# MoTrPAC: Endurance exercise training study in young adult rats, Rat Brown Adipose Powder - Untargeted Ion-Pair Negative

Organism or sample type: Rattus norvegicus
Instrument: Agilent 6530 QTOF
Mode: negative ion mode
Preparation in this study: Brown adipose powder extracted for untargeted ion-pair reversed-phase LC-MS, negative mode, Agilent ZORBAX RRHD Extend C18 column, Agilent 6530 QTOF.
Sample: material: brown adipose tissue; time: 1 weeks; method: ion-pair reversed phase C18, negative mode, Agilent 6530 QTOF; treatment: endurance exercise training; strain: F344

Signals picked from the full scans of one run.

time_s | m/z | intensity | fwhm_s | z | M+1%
1044 | 861.567 | 3.7e3 | 36 | - | -
1044 | 818.589 | 2.4e3 | 50 | - | -
1045 | 728.596 | 1.1e4 | 25 | - | -
1045 | 954.653 | 3.2e3 | 41 | - | -
1045 | 857.561 | 3.0e3 | 20 | - | -
1045 | 845.564 | 2.9e3 | 45 | - | -
1046 | 669.629 | 9.7e3 | 42 | - | -
1046 | 847.525 | 9.7e3 | 52 | - | -
1046 | 935.515 | 9.0e3 | 64 | - | -
1046 | 879.574 | 4.5e3 | 9 | - | -
1046 | 839.487 | 4.5e3 | 6 | - | -
1046 | 494.299 | 4.4e3 | 65 | - | -
1046 | 413.328 | 4.2e3 | 28 | - | -
1046 | 805.568 | 2.8e3 | 8 | - | -
1046 | 876.599 | 2.4e3 | 5 | - | -
1047 | 652.597 | 3.9e3 | 37 | - | -
1047 | 756.518 | 2.9e3 | 24 | - | -
1048 | 760.570 | 7.9e3 | 51 | - | -
1048 | 859.549 | 4.8e3 | 25 | - | -
1048 | 812.598 | 3.5e3 | 26 | 1 | 42
1049 | 763.582 | 9.7e3 | 6 | - | -
1049 | 870.567 | 7.2e3 | 25 | - | -
1049 | 925.514 | 3.4e3 | 4 | - | -
1049 | 840.576 | 2.9e3 | 40 | - | -
1049 | 896.630 | 2.5e3 | 36 | - | -
